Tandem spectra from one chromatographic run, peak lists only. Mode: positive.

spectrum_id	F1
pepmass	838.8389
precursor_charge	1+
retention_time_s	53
	[90.977, 49%]
	[158.964, 50%]
	[226.952, 100%]
	[294.939, 5%]
	[362.926, 18%]
	[430.914, 6%]
$$$$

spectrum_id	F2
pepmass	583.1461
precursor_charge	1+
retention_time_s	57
	[62.982, 14%]
	[104.993, 8%]
	[120.987, 9%]
	[131.008, 3%]
	[132.987, 4%]
	[133.024, 2%]
	[135.003, 3%]
	[144.987, 77%]
	[156.987, 17%]
	[185.042, 13%]
	[203.053, 26%]
	[205.009, 23%]
	[222.996, 3%]
	[223.019, 33%]
	[241.030, 100%]
	[365.105, 69%]
$$$$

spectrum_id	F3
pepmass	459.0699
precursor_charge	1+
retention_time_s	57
	[53.034, 2%]
	[62.982, 11%]
	[69.076, 2%]
	[90.869, 2%]
	[104.993, 10%]
	[120.988, 9%]
	[131.009, 3%]
	[132.986, 3%]
	[142.969, 7%]
	[144.987, 75%]
	[156.987, 19%]
	[205.008, 26%]
	[223.019, 35%]
	[241.029, 100%]
	[263.013, 9%]
	[303.342, 8%]
	[304.977, 5%]
$$$$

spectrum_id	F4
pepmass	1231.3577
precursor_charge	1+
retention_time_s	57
	[266.997, 2%]
	[365.105, 8%]
	[369.029, 2%]
	[407.114, 5%]
	[509.146, 3%]
	[527.159, 19%]
	[569.170, 7%]
	[689.211, 30%]
	[731.222, 6%]
	[753.203, 6%]
	[851.264, 100%]
	[1013.316, 50%]
$$$$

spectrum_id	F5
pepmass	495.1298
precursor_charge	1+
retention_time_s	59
	[62.982, 9%]
	[89.091, 5%]
	[104.992, 11%]
	[120.988, 9%]
	[133.111, 5%]
	[144.987, 82%]
	[156.987, 18%]
	[205.009, 28%]
	[223.019, 40%]
	[241.030, 100%]
	[277.090, 72%]
	[303.311, 12%]
$$$$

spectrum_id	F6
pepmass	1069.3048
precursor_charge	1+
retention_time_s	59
	[266.998, 5%]
	[303.325, 2%]
	[365.104, 11%]
	[369.030, 2%]
	[407.114, 4%]
	[527.159, 32%]
	[569.169, 5%]
	[591.150, 5%]
	[689.211, 100%]
	[689.349, 3%]
	[851.264, 47%]
$$$$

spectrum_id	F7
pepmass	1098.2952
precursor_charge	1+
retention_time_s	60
	[365.105, 10%]
	[407.116, 5%]
	[527.159, 22%]
	[569.170, 7%]
	[689.211, 28%]
	[731.216, 7%]
	[851.075, 3%]
	[851.264, 100%]
	[851.453, 3%]
	[1013.104, 3%]
	[1013.318, 37%]
$$$$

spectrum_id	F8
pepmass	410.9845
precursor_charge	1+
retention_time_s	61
	[62.983, 11%]
	[104.993, 8%]
	[120.987, 9%]
	[135.003, 3%]
	[144.987, 62%]
	[156.987, 14%]
	[205.008, 20%]
	[223.019, 27%]
	[224.278, 2%]
	[241.029, 100%]
$$$$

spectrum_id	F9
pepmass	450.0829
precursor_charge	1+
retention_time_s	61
	[96.031, 6%]
	[96.961, 5%]
	[185.042, 26%]
	[203.053, 60%]
	[219.931, 11%]
	[246.859, 6%]
	[319.871, 6%]
	[338.061, 5%]
	[360.794, 5%]
	[365.105, 100%]
$$$$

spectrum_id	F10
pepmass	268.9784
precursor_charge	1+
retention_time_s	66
	[58.991, 3%]
	[81.070, 3%]
	[137.045, 17%]
	[148.068, 3%]
	[156.133, 3%]
	[176.993, 7%]
	[224.257, 6%]
	[231.072, 3%]
	[268.978, 100%]
$$$$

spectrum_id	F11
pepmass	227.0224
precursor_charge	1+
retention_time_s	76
	[69.034, 13%]
	[69.071, 10%]
	[80.022, 9%]
	[86.097, 13%]
	[97.029, 20%]
	[113.035, 24%]
	[148.039, 20%]
	[157.105, 11%]
	[179.046, 9%]
	[180.803, 8%]
	[210.990, 16%]
	[227.018, 100%]
$$$$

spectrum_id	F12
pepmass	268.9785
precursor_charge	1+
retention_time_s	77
	[69.070, 2%]
	[82.085, 2%]
	[109.124, 2%]
	[127.932, 2%]
	[130.088, 2%]
	[137.046, 60%]
	[196.992, 4%]
	[224.258, 4%]
	[268.978, 100%]
$$$$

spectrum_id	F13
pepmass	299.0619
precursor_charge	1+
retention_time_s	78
	[64.995, 5%]
	[136.062, 13%]
	[260.097, 6%]
	[281.049, 9%]
	[283.031, 17%]
	[285.028, 19%]
	[299.062, 100%]
$$$$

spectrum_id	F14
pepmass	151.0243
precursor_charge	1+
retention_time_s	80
	[61.011, 8%]
	[72.938, 2%]
	[73.047, 61%]
	[75.027, 3%]
	[81.070, 3%]
	[91.058, 100%]
	[93.037, 4%]
	[95.086, 4%]
	[105.070, 2%]
	[109.066, 3%]
	[120.941, 4%]
	[136.037, 2%]
	[151.024, 8%]
$$$$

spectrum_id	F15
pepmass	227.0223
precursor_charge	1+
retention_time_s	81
	[56.050, 10%]
	[57.071, 8%]
	[69.034, 11%]
	[86.097, 10%]
	[113.034, 14%]
	[210.990, 15%]
	[227.018, 100%]
$$$$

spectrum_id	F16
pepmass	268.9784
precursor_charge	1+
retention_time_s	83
	[50.046, 2%]
	[111.048, 2%]
	[137.046, 24%]
	[180.051, 3%]
	[266.999, 3%]
	[268.978, 100%]
$$$$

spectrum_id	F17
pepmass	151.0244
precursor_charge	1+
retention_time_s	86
	[61.011, 13%]
	[64.956, 3%]
	[67.055, 3%]
	[72.938, 3%]
	[73.047, 57%]
	[75.027, 3%]
	[91.058, 100%]
	[95.086, 5%]
	[98.927, 3%]
	[109.066, 4%]
	[109.101, 3%]
	[117.966, 3%]
	[120.940, 5%]
	[125.128, 3%]
	[128.020, 3%]
	[136.037, 3%]
	[138.951, 3%]
	[151.024, 17%]
$$$$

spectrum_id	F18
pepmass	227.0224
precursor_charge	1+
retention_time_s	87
	[84.081, 72%]
	[86.097, 100%]
	[117.926, 59%]
	[210.992, 79%]
	[223.872, 60%]
$$$$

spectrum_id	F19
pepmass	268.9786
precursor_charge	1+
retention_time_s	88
	[89.976, 2%]
	[137.046, 14%]
	[169.157, 2%]
	[220.200, 3%]
	[220.221, 5%]
	[225.759, 2%]
	[252.793, 2%]
	[266.999, 4%]
	[268.978, 100%]
$$$$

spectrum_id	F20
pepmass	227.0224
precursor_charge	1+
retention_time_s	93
	[86.097, 15%]
	[210.990, 17%]
	[227.019, 100%]
$$$$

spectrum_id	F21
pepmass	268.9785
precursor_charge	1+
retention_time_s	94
	[84.045, 2%]
	[137.046, 6%]
	[220.213, 6%]
	[267.000, 4%]
	[268.978, 100%]
$$$$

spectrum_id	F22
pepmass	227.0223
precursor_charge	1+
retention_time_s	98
	[64.890, 98%]
	[69.071, 100%]
$$$$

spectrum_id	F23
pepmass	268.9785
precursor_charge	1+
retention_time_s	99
	[76.072, 2%]
	[137.046, 4%]
	[167.852, 2%]
	[220.219, 5%]
	[268.978, 100%]
$$$$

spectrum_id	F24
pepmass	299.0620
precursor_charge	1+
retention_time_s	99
	[55.040, 3%]
	[73.047, 4%]
	[123.004, 3%]
	[124.829, 3%]
	[151.138, 4%]
	[208.914, 4%]
	[281.053, 6%]
	[283.029, 22%]
	[285.029, 11%]
	[299.062, 100%]
$$$$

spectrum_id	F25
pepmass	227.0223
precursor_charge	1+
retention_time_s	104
	[55.055, 20%]
	[86.097, 14%]
	[90.977, 11%]
	[171.034, 11%]
	[204.229, 11%]
	[210.990, 18%]
	[220.986, 26%]
	[227.018, 100%]
$$$$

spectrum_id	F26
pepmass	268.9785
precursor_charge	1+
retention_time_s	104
	[97.101, 3%]
	[137.046, 4%]
	[161.808, 3%]
	[186.024, 2%]
	[266.998, 3%]
	[268.978, 100%]
$$$$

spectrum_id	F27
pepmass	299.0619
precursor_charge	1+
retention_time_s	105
	[97.077, 5%]
	[199.008, 7%]
	[199.067, 6%]
	[222.832, 10%]
	[257.904, 5%]
	[283.031, 17%]
	[285.028, 14%]
	[299.062, 100%]
$$$$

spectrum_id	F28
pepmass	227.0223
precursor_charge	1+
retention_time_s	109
	[71.014, 10%]
	[86.097, 26%]
	[210.991, 23%]
	[227.018, 100%]
$$$$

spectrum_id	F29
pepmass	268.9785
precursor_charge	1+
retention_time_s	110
	[137.045, 2%]
	[153.870, 2%]
	[224.252, 3%]
	[233.279, 2%]
	[254.959, 2%]
	[268.978, 100%]
$$$$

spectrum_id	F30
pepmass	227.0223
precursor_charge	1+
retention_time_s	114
	[86.097, 100%]
	[210.991, 50%]
	[224.251, 50%]
$$$$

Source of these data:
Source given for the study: Cyanobacteria
Instrument: Q Exactive HF
This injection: extract: 80% methanol; setting: shaking flask culture; material: cell pellet
Study: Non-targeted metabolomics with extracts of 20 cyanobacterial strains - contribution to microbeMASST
